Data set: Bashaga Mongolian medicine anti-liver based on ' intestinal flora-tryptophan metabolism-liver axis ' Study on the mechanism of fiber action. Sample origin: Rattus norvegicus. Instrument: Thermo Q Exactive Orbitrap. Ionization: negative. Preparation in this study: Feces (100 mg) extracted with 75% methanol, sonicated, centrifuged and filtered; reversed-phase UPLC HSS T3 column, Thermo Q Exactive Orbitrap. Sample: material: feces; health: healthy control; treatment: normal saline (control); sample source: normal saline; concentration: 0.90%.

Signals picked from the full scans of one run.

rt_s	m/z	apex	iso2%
80	193.0347	4.5e6	-
80	195.0503	3.2e6	-
80	245.0430	3.0e6	9
80	243.0177	1.2e6	-
80	225.0070	9.9e5	-
80	235.9416	6.4e5	-
80	225.0612	5.6e5	-
80	185.0118	5.2e5	-
82	134.8935	3.1e6	-
82	347.0750	1.6e6	-
82	213.0069	1.4e6	-
82	175.0240	1.3e6	-
82	182.9961	1.1e6	-
82	101.0231	9.3e5	-
82	324.0936	7.7e5	-
82	315.0141	5.7e5	-
82	316.0706	5.4e5	-
85	256.0592	6.1e6	30
85	197.0118	4.6e6	4
85	273.9105	2.8e6	-
85	227.0227	2.4e6	-
85	317.0643	1.6e6	-
85	275.9073	1.5e6	-
85	179.0011	6.8e5	-
85	309.8871	6.2e5	-
85	311.8842	6.1e5	-
85	153.8676	5.3e5	-
87	377.0856	3.7e7	32
87	116.9274	7.9e6	-
87	179.0553	6.8e6	-
87	308.0987	5.0e6	-
87	459.0449	2.5e6	7
87	516.2046	2.5e6	-
87	437.0969	2.3e6	-
87	488.1621	2.2e6	-
87	119.0338	1.3e6	-
87	139.0059	1.3e6	-
87	439.0751	1.3e6	-
87	209.0119	1.1e6	-
87	149.0445	1.0e6	-
87	113.0232	1.0e6	-
87	481.1233	1.0e6	-
87	465.9737	9.5e5	-
87	117.9275	9.1e5	-
87	131.0339	8.3e5	-
87	719.2015	7.6e5	-
87	498.1150	6.2e5	-
87	467.9705	5.8e5	-
87	650.2149	5.6e5	-
87	535.1517	5.4e5	-
89	404.1045	2.0e7	3
89	341.1089	1.6e7	3
89	161.0446	1.3e7	-
89	387.1145	1.1e7	3
89	221.0662	4.8e6	-
89	683.2247	3.9e6	9
89	527.1384	3.6e6	-
89	185.0213	3.5e6	-
89	736.1365	2.6e6	-
89	484.0158	2.2e6	-
89	431.1042	1.8e6	-
89	281.0878	1.6e6	-
89	441.0340	1.5e6	11
89	263.0772	1.3e6	-
89	143.0339	1.1e6	-
89	447.1357	9.5e5	-
89	241.0021	8.6e5	-
89	266.0883	6.4e5	-
89	220.0823	6.1e5	-
89	440.0258	5.7e5	-
89	486.0323	5.2e5	-
91	549.1675	6.4e6	5
91	503.1621	4.1e6	-
91	566.1574	2.7e6	9
91	283.0784	2.2e6	-
91	539.1389	1.4e6	32
91	531.1793	1.2e6	-
91	665.2146	1.1e6	-
91	579.1780	1.1e6	-
91	621.0975	9.9e5	-
91	194.9962	9.5e5	-
91	237.0613	7.6e5	-
91	307.0719	7.2e5	-
91	519.1568	7.1e5	-
91	445.1314	7.0e5	-
91	181.0168	7.0e5	-
91	357.1041	6.9e5	-
91	274.1046	6.3e5	-
91	189.0622	6.2e5	-
91	252.0183	6.0e5	-
91	489.1464	5.8e5	-
91	311.0986	5.8e5	-
91	235.0456	5.7e5	-
91	428.1409	5.7e5	-
93	217.0826	9.4e5	-
93	459.1359	8.0e5	-
93	177.0397	5.6e5	-
99	197.8074	1.3e6	-
99	195.8103	1.1e6	-
99	199.8044	6.4e5	-
99	241.8988	6.0e5	-
106	243.8992	2.4e6	-
108	245.8947	9.1e5	-
110	133.0132	5.3e5	-
116	222.8296	8.7e5	-
116	249.8488	5.8e5	-
118	224.8266	8.3e5	-
121	172.0607	6.3e5	-
127	145.0133	1.3e6	-
127	399.1146	1.0e6	-
127	202.0287	6.1e5	-
129	134.0462	3.0e6	-
129	111.0188	2.2e6	-
129	243.0622	1.3e6	-
129	206.9964	6.0e5	-
135	174.0400	1.1e6	-
135	122.0236	8.2e5	-
140	224.8266	6.6e5	-
142	243.8992	2.5e6	-
142	245.8947	9.1e5	16
142	207.9307	6.2e5	-
144	147.0289	8.2e5	-
144	235.9259	7.2e5	-
146	115.9196	1.6e6	-
148	135.0302	5.0e6	-
148	290.0884	3.3e6	-
148	158.0450	2.6e6	-
148	191.0013	1.6e6	-
148	250.9514	1.1e6	-
148	257.1144	9.0e5	-
150	151.0252	1.6e7	-
150	457.1203	2.2e6	-
150	128.0343	1.3e6	-
150	198.0403	9.3e5	-
150	243.0622	8.7e5	-
150	619.1727	7.8e5	-
150	186.0401	7.4e5	-
150	133.0496	5.4e5	-
150	200.0559	5.2e5	-
152	206.9964	5.1e6	4
152	188.0558	4.0e6	-
152	292.1041	2.2e6	3
152	264.0185	1.1e6	-
152	227.0671	1.1e6	-
152	245.1143	9.6e5	-
152	495.1840	9.6e5	-
152	392.0294	9.3e5	-
152	142.0500	5.7e5	-
154	251.0786	2.9e6	-
154	117.0182	2.2e6	-
154	266.0897	8.4e5	-
154	259.1301	7.6e5	-
154	379.1071	7.4e5	-
156	182.0452	1.2e7	-
156	138.0551	4.2e6	-
156	226.0355	9.9e5	-
156	214.0176	6.2e5	-
158	233.0125	5.5e5	-
160	241.0830	1.6e6	-
160	377.0916	9.5e5	-
160	202.0717	7.4e5	-
160	287.0888	5.8e5	-
162	147.0654	1.2e6	-
162	274.0936	7.3e5	-
165	222.0406	4.4e6	-
165	131.0340	4.0e6	-
165	307.0861	1.4e6	4
165	160.0396	8.9e5	-
165	162.0189	7.4e5	-
165	232.0284	6.7e5	-
167	218.1031	4.8e6	-
167	318.0289	5.4e5	-
169	269.1510	8.5e5	-
169	156.0658	6.9e5	-
171	206.0455	7.5e6	-
171	198.0403	1.8e6	-
171	204.0297	1.1e6	-
171	162.0552	1.0e6	-
173	284.1142	5.3e5	-
175	184.0609	2.1e6	-
175	115.0389	1.3e6	-
177	278.0672	1.6e6	-
177	239.1037	7.1e5	-
177	383.0922	6.6e5	-
177	321.1014	5.8e5	-
177	323.1615	5.6e5	-
182	303.1451	8.8e5	-
182	181.0499	7.5e5	-
184	144.0445	5.3e6	-
184	188.0346	4.4e6	-
184	303.0909	1.3e6	-
184	291.1274	1.1e6	-
184	137.0597	8.0e5	-
184	271.1190	6.9e5	-
184	245.1394	6.4e5	-
184	287.9606	5.7e5	-
186	206.0454	1.1e8	1
186	162.0552	3.4e7	-
186	160.0395	1.1e7	2
186	305.9712	4.3e6	-
186	413.0993	1.4e6	-
186	435.0810	1.2e6	-
186	359.0808	9.9e5	-
186	361.0952	9.0e5	-
186	305.1066	7.5e5	-
186	319.0857	6.8e5	-
186	176.0345	5.7e5	-
188	259.1551	2.9e6	-
192	285.1709	7.4e6	-
192	331.1189	3.2e6	-
192	159.0654	1.6e6	-
192	259.1187	9.5e5	-
192	379.1766	5.4e5	-
194	229.1442	1.6e7	-
194	287.1865	1.2e7	-
194	165.0184	4.7e6	-
194	195.0656	2.6e6	-
194	635.2720	2.3e6	-
194	121.0283	1.4e6	-
194	134.8936	1.3e6	-
194	177.0549	8.7e5	-
194	343.0490	7.1e5	-
194	514.3248	7.1e5	-
194	427.2337	5.8e5	-
194	345.1000	5.5e5	-
194	220.0611	5.4e5	-
196	243.1236	2.6e7	1
196	610.4183	1.3e6	-
198	144.0444	9.9e6	-
198	185.0270	5.3e6	-
198	361.2233	3.4e6	-
198	723.5023	2.8e6	10
198	201.1126	1.2e6	-
198	217.1076	9.4e5	-
198	375.1088	7.6e5	-
198	307.1221	6.8e5	-
198	331.1763	6.6e5	-
198	466.2921	5.9e5	-
198	215.0921	5.2e5	-
200	190.0502	1.0e7	-
200	146.0601	5.8e6	-
200	836.5859	3.0e6	15
200	740.4924	2.7e6	13
200	853.5761	2.0e6	15
200	231.1234	5.3e5	-
202	241.1079	2.5e7	1
202	227.1285	5.3e6	-
202	209.0450	4.1e6	-
202	257.1394	2.2e6	-
202	243.1599	1.5e6	-
202	137.0233	1.4e6	-
202	363.2390	1.1e6	-
202	307.0857	9.9e5	-
202	379.2127	8.1e5	-
202	529.3385	7.0e5	-
202	181.0862	6.8e5	-
202	289.0753	5.2e5	-
205	301.1657	2.1e7	-
205	173.0811	4.6e6	-
205	369.1126	1.3e6	-
205	289.1657	1.3e6	-
205	381.1921	1.2e6	-
205	159.0653	1.2e6	-
205	401.0908	9.3e5	-
205	367.2126	9.3e5	-
205	371.1281	7.8e5	-
205	287.0926	5.6e5	-
207	593.3345	6.3e6	8
207	162.0551	2.0e6	-
207	383.1283	1.6e6	-
207	299.1500	1.4e6	-
207	283.1552	1.2e6	-
207	359.2077	1.1e6	-
207	287.1501	1.0e6	-
207	301.1082	1.0e6	-
207	405.1589	7.2e5	-
207	423.1695	6.1e5	-
207	497.3123	6.1e5	-
207	275.1865	5.3e5	-
209	385.1440	9.2e6	-
209	315.1240	7.6e6	-
209	327.0875	7.1e6	-
209	225.1128	2.4e6	-
209	347.2439	1.9e6	-
209	395.1712	1.9e6	-
209	349.2020	1.0e6	-
209	305.1175	8.1e5	-
209	363.1815	7.8e5	-
209	283.1187	6.1e5	-
209	153.0184	5.9e5	-
209	450.2979	5.3e5	-
209	357.1921	5.2e5	-
211	129.0546	7.3e6	-
211	337.0389	3.8e6	-
211	248.0927	5.4e5	-
213	329.1032	2.7e7	3
213	285.1133	2.1e7	-
213	165.0548	1.6e7	-
213	121.0647	3.1e6	-
213	119.0490	2.3e6	-
213	659.2135	1.9e6	-
213	241.1232	1.6e6	-
213	351.0849	1.0e6	-
213	239.1287	5.5e5	-
213	193.0499	5.4e5	-
213	127.0753	5.3e5	-
213	351.1814	5.3e5	-
215	392.0989	1.1e6	-
215	171.0654	1.0e6	-
215	619.2773	8.8e5	-
215	429.0282	8.8e5	-
215	204.0660	8.4e5	-
215	319.0679	7.3e5	-
217	187.0968	2.2e7	-
217	343.2126	4.0e6	-
217	271.1916	1.8e6	-
217	125.0960	1.5e6	-
217	223.0971	1.4e6	-
217	241.1443	1.1e6	-
217	389.1642	1.1e6	-
217	315.1815	8.2e5	-
217	319.1220	8.1e5	-
217	431.0443	6.8e5	-
217	403.2338	6.4e5	-
217	274.1743	5.2e5	-
219	345.2283	4.2e6	-
219	297.0768	2.8e6	-
219	195.1020	2.6e6	-
219	423.2755	2.5e6	-
219	245.1393	2.4e6	-
219	317.1969	1.5e6	-
219	387.1486	1.4e6	-
219	491.2862	1.1e6	-
219	492.2966	9.9e5	-
219	527.3229	9.1e5	-
219	378.1196	8.9e5	-
219	275.1865	7.7e5	-
219	243.1599	6.7e5	-
219	319.1664	6.5e5	-
219	381.2284	6.2e5	-
219	337.1660	5.8e5	-
219	279.1239	5.3e5	-
222	439.1875	1.6e6	-
222	502.1834	1.4e6	-
222	349.2022	1.2e6	-
222	271.1552	9.0e5	-
222	389.2549	7.7e5	-
224	243.1236	1.7e6	-
224	303.2178	1.6e6	-
224	387.2391	8.3e5	-
224	265.1446	7.9e5	-
224	339.1813	7.1e5	-
226	313.1084	9.8e6	-
226	385.1329	2.3e6	-
226	199.0970	2.1e6	-
226	393.1956	1.4e6	-
226	155.1068	1.0e6	-
226	485.2218	6.3e5	-
226	479.3016	5.7e5	-
226	301.1446	5.7e5	-
226	583.1824	5.7e5	-
228	376.1040	8.4e6	-
228	237.1130	2.5e6	-
228	421.2599	2.4e6	-
228	467.2651	1.1e6	-
228	393.2762	8.5e5	-
228	349.0851	7.3e5	-
228	301.2021	7.3e5	-
228	267.1603	6.3e5	-
228	375.2755	6.0e5	-
228	227.0922	5.6e5	-
230	363.1453	2.1e6	-
230	144.0444	1.1e6	-
232	201.1126	1.9e7	-
232	273.1709	3.3e6	-
232	489.3224	1.5e6	-
232	359.2705	1.3e6	-
232	673.2911	1.1e6	-
232	481.3175	7.6e5	-
232	401.2544	6.2e5	-
232	139.1117	5.2e5	-
234	365.1969	1.3e6	-
234	281.1395	8.9e5	-
234	567.2632	8.0e5	-
234	487.3067	7.4e5	-
234	269.1760	6.0e5	-
237	141.8670	1.4e6	-
237	193.0863	6.2e5	-
237	363.2179	5.2e5	-
239	498.2897	6.9e5	-
241	423.2753	1.3e7	4
241	469.2807	5.6e6	-
241	403.2701	2.7e6	-
241	486.2711	7.0e5	-
241	365.2333	6.4e5	-
241	459.2525	6.4e5	-
243	285.1133	7.0e6	-
243	345.2282	3.2e6	-
243	251.1288	2.0e6	-
243	511.3277	1.8e6	-
